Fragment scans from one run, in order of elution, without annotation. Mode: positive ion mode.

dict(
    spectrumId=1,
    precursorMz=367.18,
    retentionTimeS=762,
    peaks=[(279.111, 4), (285.320, 8), (287.099, 2), (303.230, 5), (305.130, 4), (307.177, 3), (313.111, 5), (320.235, 2), (321.042, 18), (322.051, 10), (323.001, 8), (331.103, 23), (335.111, 4), (337.970, 3), (339.222, 3), (348.331, 16), (349.116, 100), (350.078, 22), (357.686, 3)]
)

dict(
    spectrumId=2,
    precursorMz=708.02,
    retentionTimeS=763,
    peaks=[(319.113, 4), (430.377, 4), (550.476, 4), (607.991, 6), (620.182, 5), (645.024, 5), (645.541, 9), (646.111, 4), (654.053, 9), (654.732, 4), (656.884, 5), (661.972, 6), (662.836, 7), (663.461, 8), (664.219, 21), (671.386, 9), (672.092, 7), (689.191, 90), (690.158, 100), (691.057, 8), (698.461, 5), (699.065, 8)]
)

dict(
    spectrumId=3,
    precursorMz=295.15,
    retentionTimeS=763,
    peaks=[(217.129, 2), (220.944, 3), (231.148, 5), (233.284, 3), (235.135, 9), (239.119, 3), (240.869, 2), (249.040, 16), (250.304, 5), (251.189, 6), (259.034, 9), (265.169, 4), (267.100, 11), (276.275, 5), (277.005, 100), (277.980, 5)]
)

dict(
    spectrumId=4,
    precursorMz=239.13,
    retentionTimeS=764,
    peaks=[(124.986, 2), (153.068, 3), (160.968, 7), (162.959, 3), (165.049, 9), (169.181, 3), (175.179, 3), (177.072, 3), (179.081, 11), (180.942, 4), (193.110, 15), (195.021, 4), (197.094, 7), (203.021, 16), (207.025, 3), (210.988, 10), (221.029, 100), (222.163, 3)]
)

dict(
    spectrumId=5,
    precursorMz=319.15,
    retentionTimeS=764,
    peaks=[(229.041, 3), (245.121, 2), (255.073, 5), (257.076, 4), (259.114, 9), (261.222, 3), (265.149, 4), (273.013, 18), (274.023, 3), (275.115, 5), (277.188, 4), (283.029, 15), (286.995, 2), (291.130, 8), (301.060, 100), (301.925, 5)]
)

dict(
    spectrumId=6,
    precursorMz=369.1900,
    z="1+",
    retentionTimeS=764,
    peaks=[(214.071, 2), (287.221, 3), (291.110, 2), (305.141, 3), (307.010, 4), (309.094, 4), (309.981, 2), (313.069, 4), (315.204, 4), (323.115, 10), (324.147, 10), (325.226, 5), (326.194, 2), (327.134, 4), (333.004, 16), (333.878, 3), (337.035, 3), (341.204, 3), (342.143, 4), (350.918, 100), (352.036, 26), (360.171, 4)]
)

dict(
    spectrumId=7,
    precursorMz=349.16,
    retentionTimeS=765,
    peaks=[(209.130, 2), (213.053, 2), (256.948, 4), (269.182, 2), (271.212, 3), (273.080, 2), (275.136, 6), (285.045, 8), (287.155, 2), (289.060, 6), (295.089, 4), (303.032, 15), (304.223, 6), (305.061, 6), (307.173, 3), (313.087, 17), (317.054, 4), (319.044, 4), (321.246, 7), (330.117, 11), (331.069, 100), (332.076, 7)]
)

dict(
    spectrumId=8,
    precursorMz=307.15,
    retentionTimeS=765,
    peaks=[(207.198, 2), (219.126, 4), (229.217, 3), (232.992, 3), (235.246, 5), (243.140, 6), (245.028, 4), (246.104, 3), (247.023, 7), (249.070, 2), (253.153, 3), (261.121, 14), (262.049, 4), (263.127, 7), (265.189, 7), (271.040, 21), (275.175, 2), (279.061, 9), (279.944, 3), (288.092, 11), (289.041, 100), (290.066, 6)]
)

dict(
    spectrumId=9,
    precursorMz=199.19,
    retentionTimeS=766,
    peaks=[(70.033, 6), (81.066, 4), (82.962, 7), (96.976, 8), (98.051, 8), (107.927, 5), (109.089, 7), (112.062, 5), (114.002, 4), (122.060, 5), (129.053, 6), (138.952, 14), (140.908, 6), (153.068, 10), (157.020, 11), (157.923, 32), (163.164, 9), (166.943, 4), (171.139, 20), (177.940, 4), (180.989, 100), (182.034, 8)]
)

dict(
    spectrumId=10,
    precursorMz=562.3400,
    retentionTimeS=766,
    peaks=[(434.308, 5), (470.739, 6), (482.186, 5), (500.172, 10), (502.290, 8), (509.120, 9), (514.075, 6), (516.194, 11), (517.182, 10), (518.195, 19), (519.035, 7), (519.831, 5), (526.300, 13), (527.140, 17), (530.166, 13), (531.200, 6), (543.455, 16), (544.245, 100), (545.284, 38), (552.960, 8), (553.699, 36), (554.327, 5)]
)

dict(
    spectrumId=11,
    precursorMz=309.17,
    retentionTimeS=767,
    peaks=[(205.011, 2), (221.044, 2), (239.047, 2), (245.067, 6), (246.871, 4), (248.158, 3), (249.034, 4), (251.022, 5), (255.223, 3), (263.179, 11), (264.074, 5), (265.069, 5), (272.970, 12), (277.018, 4), (279.134, 3), (281.042, 4), (282.027, 2), (290.158, 12), (291.075, 100), (291.996, 16)]
)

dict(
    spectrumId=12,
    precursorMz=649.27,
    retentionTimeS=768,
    peaks=[(486.379, 3), (535.416, 3), (545.478, 4), (560.492, 3), (561.103, 3), (566.113, 3), (587.268, 18), (589.421, 3), (595.293, 5), (596.374, 3), (598.180, 3), (603.277, 10), (605.191, 13), (606.115, 4), (608.273, 3), (609.795, 3), (613.120, 13), (614.261, 6), (621.146, 6), (630.182, 11), (631.163, 100), (632.064, 21)]
)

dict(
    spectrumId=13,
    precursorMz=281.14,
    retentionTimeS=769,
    peaks=[(179.051, 2), (181.019, 2), (192.894, 2), (197.047, 3), (203.181, 3), (205.041, 3), (207.231, 3), (217.003, 5), (218.958, 2), (221.062, 11), (222.964, 4), (235.072, 10), (237.160, 4), (239.197, 7), (245.208, 12), (250.871, 3), (253.184, 6), (262.208, 4), (263.002, 100), (264.103, 4), (266.230, 2)]
)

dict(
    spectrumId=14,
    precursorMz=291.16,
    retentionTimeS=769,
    peaks=[(164.155, 2), (185.144, 3), (203.023, 3), (207.105, 2), (213.160, 3), (217.153, 2), (218.266, 4), (227.271, 3), (229.252, 3), (230.124, 2), (231.176, 11), (233.057, 4), (234.943, 4), (245.201, 15), (247.107, 10), (248.141, 4), (249.154, 5), (255.007, 10), (263.228, 4), (273.066, 100), (274.190, 7)]
)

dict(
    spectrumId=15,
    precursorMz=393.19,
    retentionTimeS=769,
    peaks=[(247.238, 3), (305.109, 2), (311.305, 3), (314.988, 2), (317.226, 2), (328.956, 7), (330.887, 3), (331.401, 7), (333.184, 6), (347.130, 14), (348.136, 5), (349.209, 7), (357.157, 22), (361.064, 4), (363.165, 3), (364.958, 5), (370.285, 2), (374.130, 3), (375.085, 100), (376.137, 9), (383.914, 6)]
)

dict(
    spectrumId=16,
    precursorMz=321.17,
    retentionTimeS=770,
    peaks=[(220.077, 2), (230.851, 2), (243.024, 3), (247.110, 3), (257.005, 5), (259.086, 5), (261.161, 9), (265.026, 2), (273.134, 3), (275.084, 20), (276.160, 2), (277.099, 4), (279.042, 4), (285.147, 12), (286.062, 3), (289.315, 3), (293.005, 6), (303.060, 100), (304.025, 7)]
)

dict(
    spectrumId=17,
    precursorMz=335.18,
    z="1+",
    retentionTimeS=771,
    peaks=[(257.214, 3), (261.107, 2), (271.115, 6), (273.146, 3), (275.027, 7), (277.063, 2), (281.251, 2), (287.342, 2), (289.295, 10), (290.294, 3), (291.107, 5), (293.233, 3), (299.172, 17), (303.041, 4), (305.172, 3), (307.089, 3), (317.092, 100), (318.012, 12), (326.101, 2), (335.183, 8)]
)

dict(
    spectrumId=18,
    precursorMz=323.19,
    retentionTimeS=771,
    peaks=[(223.157, 2), (248.998, 2), (251.229, 3), (259.249, 3), (261.921, 2), (263.257, 6), (269.139, 2), (277.038, 12), (279.263, 5), (281.060, 4), (287.067, 12), (291.230, 3), (293.184, 3), (295.149, 5), (305.063, 100), (306.070, 6)]
)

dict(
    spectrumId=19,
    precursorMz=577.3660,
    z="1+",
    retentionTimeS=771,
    peaks=[(177.032, 4), (453.136, 3), (496.823, 3), (497.362, 3), (501.199, 4), (505.177, 4), (513.194, 4), (515.104, 5), (516.442, 4), (517.522, 5), (523.204, 7), (531.206, 11), (533.135, 12), (540.441, 5), (541.140, 12), (542.207, 3), (546.739, 7), (558.206, 4), (559.102, 100), (560.134, 47), (568.121, 7), (568.666, 17)]
)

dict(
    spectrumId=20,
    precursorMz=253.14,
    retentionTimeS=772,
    peaks=[(138.998, 6), (141.047, 2), (165.051, 2), (175.094, 3), (178.874, 2), (189.074, 2), (193.159, 8), (197.159, 7), (207.114, 13), (208.215, 2), (211.046, 6), (217.026, 12), (221.164, 4), (225.133, 6), (234.099, 3), (235.087, 100), (235.913, 8)]
)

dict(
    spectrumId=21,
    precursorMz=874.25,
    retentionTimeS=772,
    peaks=[(348.329, 6), (439.324, 6), (457.229, 7), (578.344, 9), (742.107, 15), (746.498, 13), (791.130, 9), (794.127, 7), (802.158, 8), (810.328, 9), (812.402, 8), (819.205, 8), (829.049, 14), (829.784, 37), (830.389, 11), (837.684, 23), (839.071, 12), (843.106, 7), (851.990, 12), (855.277, 79), (856.287, 100), (857.091, 6)]
)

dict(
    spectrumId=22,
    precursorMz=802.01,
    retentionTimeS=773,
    peaks=[(588.155, 6), (604.235, 6), (620.663, 6), (623.284, 6), (686.124, 7), (691.778, 7), (715.292, 8), (720.172, 10), (729.292, 6), (740.470, 11), (747.889, 6), (754.225, 7), (756.939, 14), (758.144, 10), (765.317, 16), (766.385, 25), (769.259, 9), (770.187, 7), (783.198, 100), (784.159, 71), (792.209, 6), (793.238, 9)]
)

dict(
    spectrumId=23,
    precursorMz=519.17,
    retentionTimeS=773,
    peaks=[(391.163, 4), (403.305, 4), (429.134, 2), (455.154, 8), (456.527, 3), (458.396, 2), (471.133, 3), (473.203, 11), (473.794, 3), (474.310, 6), (475.271, 17), (477.762, 2), (482.538, 6), (483.160, 21), (484.187, 7), (487.198, 4), (489.162, 4), (491.044, 7), (500.231, 32), (501.106, 100), (502.078, 17), (509.961, 4)]
)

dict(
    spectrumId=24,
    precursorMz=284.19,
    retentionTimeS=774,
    peaks=[(95.001, 3), (156.934, 10), (170.128, 3), (196.044, 5), (208.172, 3), (212.271, 4), (213.154, 3), (214.267, 3), (224.136, 34), (225.005, 4), (238.003, 21), (239.140, 18), (240.182, 7), (241.273, 3), (242.058, 3), (248.172, 5), (249.068, 6), (252.174, 5), (256.026, 11), (257.193, 3), (266.077, 100), (266.980, 41)]
)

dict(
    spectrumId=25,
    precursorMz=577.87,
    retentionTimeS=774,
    peaks=[(505.480, 4), (515.056, 11), (516.340, 8), (517.153, 4), (519.338, 5), (523.190, 8), (524.991, 9), (529.052, 4), (531.139, 12), (532.114, 5), (533.222, 11), (534.229, 9), (541.234, 18), (542.010, 16), (542.991, 5), (546.188, 8), (547.418, 5), (548.117, 4), (559.158, 100), (560.118, 92), (561.109, 8), (568.665, 48)]
)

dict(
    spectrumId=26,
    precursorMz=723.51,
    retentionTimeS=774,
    peaks=[(465.079, 4), (467.260, 4), (516.272, 3), (555.751, 6), (607.246, 5), (633.452, 7), (643.259, 3), (656.374, 4), (661.136, 6), (669.407, 4), (670.535, 5), (678.233, 5), (679.222, 8), (687.183, 11), (691.736, 6), (692.750, 7), (695.351, 3), (701.282, 9), (705.161, 100), (705.932, 12), (708.768, 6), (714.495, 8)]
)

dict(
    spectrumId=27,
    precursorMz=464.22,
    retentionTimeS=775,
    peaks=[(356.986, 4), (382.231, 3), (387.033, 3), (401.194, 9), (402.272, 3), (410.279, 7), (417.386, 3), (418.089, 14), (419.065, 19), (420.095, 9), (421.063, 7), (428.231, 7), (429.163, 13), (432.069, 6), (435.179, 5), (435.895, 3), (445.294, 43), (446.157, 100), (447.084, 48), (454.693, 3), (455.299, 5), (455.931, 3)]
)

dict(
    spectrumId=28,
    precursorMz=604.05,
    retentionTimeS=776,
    peaks=[(225.974, 22), (303.082, 6), (358.910, 5), (441.077, 10), (458.416, 9), (459.060, 29), (476.086, 67), (540.147, 6), (544.266, 5), (550.401, 6), (556.177, 5), (557.270, 5), (559.167, 15), (560.214, 7), (567.098, 6), (567.999, 18), (581.860, 5), (585.247, 49), (586.143, 100), (587.233, 10), (594.461, 12), (595.192, 7)]
)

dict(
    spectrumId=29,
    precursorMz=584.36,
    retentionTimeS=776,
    peaks=[(190.971, 4), (302.340, 4), (317.225, 5), (360.097, 3), (360.839, 5), (504.163, 7), (505.040, 8), (522.056, 5), (531.750, 9), (535.835, 4), (538.014, 4), (540.025, 10), (541.067, 6), (548.072, 12), (548.885, 18), (552.243, 4), (556.292, 6), (566.126, 100), (567.099, 37), (567.915, 4), (574.816, 4), (575.640, 29)]
)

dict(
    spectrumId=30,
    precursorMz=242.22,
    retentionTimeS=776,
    peaks=[(115.953, 3), (138.067, 2), (139.960, 50), (153.972, 53), (171.986, 13), (182.113, 3), (183.111, 3), (196.136, 9), (197.189, 8), (198.112, 5), (199.123, 5), (199.934, 6), (206.171, 6), (211.029, 3), (213.142, 3), (214.100, 24), (214.898, 3), (224.040, 83), (225.001, 100)]
)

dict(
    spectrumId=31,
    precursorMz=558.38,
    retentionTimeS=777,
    peaks=[(227.265, 4), (296.195, 13), (313.957, 18), (358.084, 11), (399.169, 13), (409.084, 11), (427.148, 45), (476.233, 4), (494.960, 6), (497.049, 4), (504.190, 5), (505.138, 5), (512.367, 5), (514.136, 18), (522.163, 23), (523.134, 17), (526.083, 5), (540.112, 100), (540.935, 63), (541.753, 4), (549.169, 11), (549.711, 6)]
)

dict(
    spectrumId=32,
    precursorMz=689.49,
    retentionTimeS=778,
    peaks=[(388.228, 5), (455.421, 6), (525.667, 4), (592.242, 4), (610.167, 4), (624.905, 5), (626.887, 4), (629.182, 11), (636.166, 6), (644.770, 4), (645.381, 11), (646.027, 5), (647.279, 4), (650.301, 10), (652.272, 6), (653.375, 21), (654.194, 9), (657.157, 7), (670.535, 15), (671.274, 100), (672.305, 26), (680.408, 8)]
)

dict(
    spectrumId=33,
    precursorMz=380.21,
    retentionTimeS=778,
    peaks=[(232.848, 5), (235.108, 3), (245.956, 3), (301.207, 4), (305.291, 3), (306.135, 4), (316.006, 6), (317.037, 4), (318.104, 6), (319.028, 10), (320.041, 7), (324.303, 3), (327.290, 3), (334.172, 6), (335.138, 23), (336.199, 11), (338.192, 2), (344.262, 14), (345.030, 14), (352.324, 5), (362.117, 100), (362.993, 59)]
)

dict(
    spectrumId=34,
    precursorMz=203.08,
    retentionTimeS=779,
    peaks=[(157.097, 7), (159.070, 21), (161.094, 4), (175.089, 4), (184.896, 100)]
)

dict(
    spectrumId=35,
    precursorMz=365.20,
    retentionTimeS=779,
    peaks=[(287.158, 3), (291.251, 2), (301.138, 3), (305.117, 4), (319.230, 6), (320.217, 3), (321.119, 3), (323.166, 2), (328.981, 16), (333.098, 4), (337.256, 4), (346.312, 9), (347.116, 100), (348.154, 11)]
)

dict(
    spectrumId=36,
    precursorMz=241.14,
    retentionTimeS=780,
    peaks=[(135.006, 4), (136.940, 2), (167.210, 3), (181.107, 5), (183.125, 4), (195.079, 11), (197.148, 9), (199.195, 5), (205.093, 10), (210.916, 2), (213.096, 10), (223.000, 100), (224.189, 6)]
)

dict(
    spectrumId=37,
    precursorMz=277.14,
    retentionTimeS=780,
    peaks=[(187.080, 2), (190.977, 2), (192.974, 2), (197.065, 2), (203.073, 7), (205.108, 5), (213.099, 2), (217.042, 8), (218.901, 5), (221.013, 4), (231.050, 15), (232.064, 4), (233.206, 9), (235.056, 11), (241.044, 4), (245.144, 4), (247.162, 4), (249.196, 6), (259.069, 100), (260.010, 6)]
)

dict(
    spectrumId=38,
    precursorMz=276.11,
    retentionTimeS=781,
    peaks=[(187.070, 3), (188.145, 5), (203.191, 3), (204.189, 3), (205.179, 3), (206.104, 4), (216.104, 3), (219.891, 6), (230.107, 14), (231.144, 9), (232.147, 5), (233.214, 3), (234.203, 8), (240.066, 5), (244.046, 3), (246.069, 5), (247.136, 4), (248.045, 13), (257.150, 3), (258.072, 100), (259.024, 16), (261.076, 3)]
)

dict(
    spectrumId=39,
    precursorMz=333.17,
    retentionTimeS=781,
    peaks=[(166.079, 11), (167.103, 3), (245.168, 4), (251.179, 4), (255.155, 3), (268.778, 4), (269.320, 3), (271.043, 7), (273.039, 5), (275.153, 3), (285.145, 3), (287.088, 15), (288.305, 8), (289.161, 21), (291.169, 4), (297.197, 13), (301.168, 4), (303.071, 3), (305.134, 9), (314.249, 5), (315.103, 100), (316.101, 7)]
)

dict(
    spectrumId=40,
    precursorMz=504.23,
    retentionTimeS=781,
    peaks=[(376.196, 4), (406.225, 4), (431.245, 4), (440.217, 5), (442.120, 6), (444.285, 4), (451.195, 3), (458.184, 9), (459.209, 5), (460.261, 13), (462.269, 4), (463.106, 4), (467.173, 4), (468.214, 16), (468.966, 7), (471.957, 3), (475.125, 4), (485.365, 9), (486.134, 100), (487.043, 31), (494.479, 8), (495.150, 6)]
)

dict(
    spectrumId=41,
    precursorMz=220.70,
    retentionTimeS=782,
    peaks=[(133.027, 6), (135.034, 6), (149.095, 4), (150.958, 5), (156.965, 4), (158.931, 7), (161.060, 19), (163.143, 7), (164.013, 4), (165.180, 5), (174.209, 12), (175.057, 19), (176.059, 13), (176.966, 13), (178.011, 8), (179.103, 23), (192.087, 17), (192.968, 18), (201.988, 71), (202.999, 100), (204.165, 14), (205.007, 5)]
)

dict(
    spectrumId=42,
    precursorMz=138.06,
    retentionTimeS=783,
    peaks=[(55.891, 2), (80.882, 2), (81.978, 7), (91.943, 2), (95.944, 100), (96.975, 81), (110.051, 54), (110.956, 7), (118.053, 6), (119.981, 65), (120.990, 15)]
)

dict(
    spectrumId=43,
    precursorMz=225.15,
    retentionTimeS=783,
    peaks=[(80.996, 3), (119.085, 2), (122.937, 4), (137.071, 7), (147.134, 8), (148.986, 5), (151.109, 4), (160.907, 3), (163.085, 4), (165.048, 20), (167.118, 9), (179.053, 57), (179.964, 3), (181.114, 5), (183.063, 8), (184.077, 3), (189.182, 5), (193.012, 4), (197.098, 9), (206.098, 4), (207.022, 100), (208.128, 5)]
)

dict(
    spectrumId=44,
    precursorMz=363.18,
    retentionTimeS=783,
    peaks=[(275.211, 2), (276.174, 2), (285.001, 3), (289.123, 3), (299.067, 5), (301.135, 5), (303.064, 3), (305.076, 3), (309.067, 3), (316.150, 3), (317.061, 12), (318.069, 4), (319.141, 6), (320.157, 4), (327.108, 24), (328.029, 2), (331.136, 3), (333.282, 3), (335.122, 3), (344.211, 10), (345.119, 100), (346.100, 12)]
)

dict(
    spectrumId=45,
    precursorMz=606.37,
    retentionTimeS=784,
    peaks=[(356.979, 4), (460.010, 4), (478.245, 5), (487.061, 6), (526.154, 6), (544.147, 5), (545.036, 5), (548.330, 5), (553.697, 5), (560.210, 6), (562.248, 16), (563.256, 7), (565.120, 5), (570.178, 12), (571.359, 10), (574.059, 8), (575.157, 4), (578.324, 5), (588.178, 100), (589.045, 52), (589.946, 14), (596.879, 11)]
)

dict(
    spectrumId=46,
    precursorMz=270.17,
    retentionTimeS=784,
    peaks=[(121.138, 3), (185.100, 3), (185.920, 4), (190.013, 4), (198.223, 2), (200.128, 2), (202.046, 2), (208.033, 2), (210.169, 18), (212.206, 2), (224.069, 8), (225.084, 5), (226.109, 5), (228.194, 7), (229.250, 3), (234.167, 8), (238.052, 4), (242.121, 8), (243.050, 3), (251.991, 100), (253.019, 28), (255.071, 2)]
)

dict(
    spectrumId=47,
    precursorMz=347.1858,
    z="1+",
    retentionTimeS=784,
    peaks=[(205.017, 2), (233.077, 2), (255.066, 2), (283.109, 5), (285.167, 3), (287.130, 3), (293.339, 2), (301.050, 12), (302.125, 4), (303.122, 5), (304.220, 3), (305.103, 4), (311.145, 14), (315.154, 2), (319.147, 5), (329.020, 100), (330.127, 10)]
)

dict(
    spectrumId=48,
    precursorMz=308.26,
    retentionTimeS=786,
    peaks=[(119.055, 4), (123.156, 2), (133.103, 4), (137.167, 2), (146.936, 3), (161.182, 6), (231.076, 2), (244.010, 3), (246.061, 2), (248.165, 8), (262.161, 19), (262.980, 12), (264.060, 5), (265.108, 5), (266.187, 3), (272.107, 5), (273.090, 4), (276.182, 2), (280.249, 3), (281.157, 2), (290.133, 100), (291.084, 28)]
)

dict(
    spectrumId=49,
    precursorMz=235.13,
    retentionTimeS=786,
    peaks=[(123.023, 3), (133.073, 3), (151.000, 88), (157.113, 3), (161.058, 9), (171.128, 6), (173.030, 7), (175.042, 14), (176.157, 3), (177.010, 6), (179.036, 30), (189.077, 30), (191.079, 13), (192.100, 7), (192.959, 8), (199.166, 4), (202.995, 3), (205.118, 5), (206.965, 15), (214.105, 6), (217.056, 100), (218.102, 4)]
)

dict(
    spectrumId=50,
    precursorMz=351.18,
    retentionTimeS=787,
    peaks=[(250.993, 3), (261.143, 3), (277.147, 2), (287.137, 6), (288.999, 3), (289.835, 3), (291.252, 4), (297.109, 5), (303.172, 3), (304.178, 2), (305.229, 15), (306.288, 4), (307.171, 5), (307.965, 3), (309.182, 3), (315.082, 24), (319.132, 4), (321.079, 3), (323.022, 7), (332.231, 13), (333.034, 100), (334.059, 12)]
)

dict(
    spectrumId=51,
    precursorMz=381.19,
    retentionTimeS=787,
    peaks=[(143.981, 5), (275.082, 3), (288.912, 3), (297.018, 3), (301.282, 5), (303.083, 3), (317.188, 4), (318.006, 2), (319.022, 5), (321.229, 9), (335.072, 10), (336.110, 5), (345.059, 27), (345.837, 2), (349.044, 6), (353.215, 3), (363.090, 100), (363.939, 18), (372.319, 3)]
)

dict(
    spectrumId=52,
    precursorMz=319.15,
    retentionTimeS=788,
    peaks=[(199.141, 2), (221.019, 2), (227.082, 3), (231.209, 2), (241.181, 2), (247.210, 3), (255.160, 8), (256.773, 3), (259.116, 4), (265.105, 2), (273.092, 17), (274.226, 2), (275.135, 4), (277.238, 4), (283.189, 11), (287.174, 5), (291.133, 5), (301.059, 100), (302.170, 6)]
)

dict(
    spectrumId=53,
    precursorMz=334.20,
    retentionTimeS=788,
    peaks=[(110.913, 4), (206.191, 3), (232.935, 36), (246.189, 4), (246.991, 3), (250.299, 4), (264.145, 3), (270.137, 3), (272.131, 3), (274.103, 6), (288.120, 27), (289.239, 14), (290.225, 8), (292.107, 4), (293.148, 3), (298.216, 16), (299.172, 4), (302.123, 9), (306.083, 7), (307.115, 3), (316.120, 100), (317.043, 29)]
)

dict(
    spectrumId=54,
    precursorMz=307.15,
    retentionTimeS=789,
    peaks=[(145.044, 4), (207.085, 4), (215.170, 3), (229.146, 4), (231.211, 2), (235.204, 6), (243.157, 5), (245.142, 6), (247.115, 6), (260.076, 3), (261.100, 16), (262.019, 5), (263.232, 7), (270.258, 2), (271.156, 14), (276.232, 8), (277.144, 5), (279.198, 4), (288.247, 12), (289.033, 100), (290.148, 12), (297.919, 3)]
)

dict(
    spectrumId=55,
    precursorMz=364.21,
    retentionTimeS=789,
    peaks=[(258.127, 4), (277.118, 4), (283.288, 3), (292.236, 3), (300.335, 5), (301.205, 5), (302.259, 6), (303.095, 5), (304.014, 10), (305.191, 5), (316.121, 3), (318.050, 10), (319.119, 16), (320.121, 15), (328.128, 10), (329.062, 7), (335.292, 4), (336.233, 4), (337.283, 3), (345.144, 6), (346.168, 100), (347.080, 44)]
)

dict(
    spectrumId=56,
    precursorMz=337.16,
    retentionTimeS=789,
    peaks=[(153.059, 2), (249.153, 3), (259.189, 4), (263.229, 3), (273.067, 6), (274.982, 3), (277.154, 6), (281.219, 3), (283.149, 4), (291.074, 13), (292.295, 7), (293.111, 4), (294.234, 3), (295.067, 3), (301.073, 16), (309.113, 10), (318.062, 3), (319.094, 100), (320.174, 11)]
)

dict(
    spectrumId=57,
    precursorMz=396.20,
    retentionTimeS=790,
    peaks=[(259.313, 3), (282.064, 4), (289.003, 3), (309.034, 4), (316.096, 3), (332.235, 5), (332.991, 9), (334.094, 3), (335.710, 3), (336.291, 4), (342.394, 3), (350.122, 10), (351.085, 23), (352.067, 10), (354.133, 3), (360.187, 11), (361.157, 15), (364.088, 3), (368.056, 4), (369.347, 5), (378.074, 100), (378.995, 57)]
)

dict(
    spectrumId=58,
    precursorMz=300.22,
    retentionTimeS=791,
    peaks=[(154.172, 3), (179.069, 3), (214.211, 4), (222.206, 2), (240.133, 100), (254.077, 3), (255.080, 3), (257.037, 6), (264.061, 2), (264.975, 3), (282.052, 27), (282.972, 15)]
)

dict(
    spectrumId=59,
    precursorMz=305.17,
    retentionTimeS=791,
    peaks=[(205.106, 2), (213.127, 2), (225.210, 2), (231.097, 5), (233.154, 3), (241.180, 4), (243.027, 4), (245.153, 6), (259.065, 14), (260.007, 3), (261.079, 4), (263.137, 5), (269.136, 13), (272.924, 3), (277.138, 4), (286.085, 6), (287.075, 100), (288.079, 7)]
)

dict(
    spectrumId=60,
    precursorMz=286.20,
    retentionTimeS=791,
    peaks=[(226.090, 100), (239.963, 7), (241.066, 9), (243.167, 2), (244.023, 2), (249.933, 6), (250.924, 6), (254.079, 3), (258.043, 3), (268.074, 31), (269.066, 17), (271.134, 3)]
)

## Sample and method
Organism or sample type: Spheciospongia vesparium
Mass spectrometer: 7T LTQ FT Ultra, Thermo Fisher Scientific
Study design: Dissolved organic matter in reef seawater was profiled to test how sponge metabolism changes its composition. Seawater entering (inhalant) and exiting (exhalent) two Caribbean sponge species was compared with off reef seawater.
Sample: method: reverse phase LC, positive ESI, FT-ICR; material: seawater dissolved organic matter extract; setting: near-shore hard bottom reef; treatment: inhalant reef water
Title: MetaboLights MTBLS281 - GNPS Sponge exhalent seawater contains a unique chemical profile of dissolved organic matter
MassIVE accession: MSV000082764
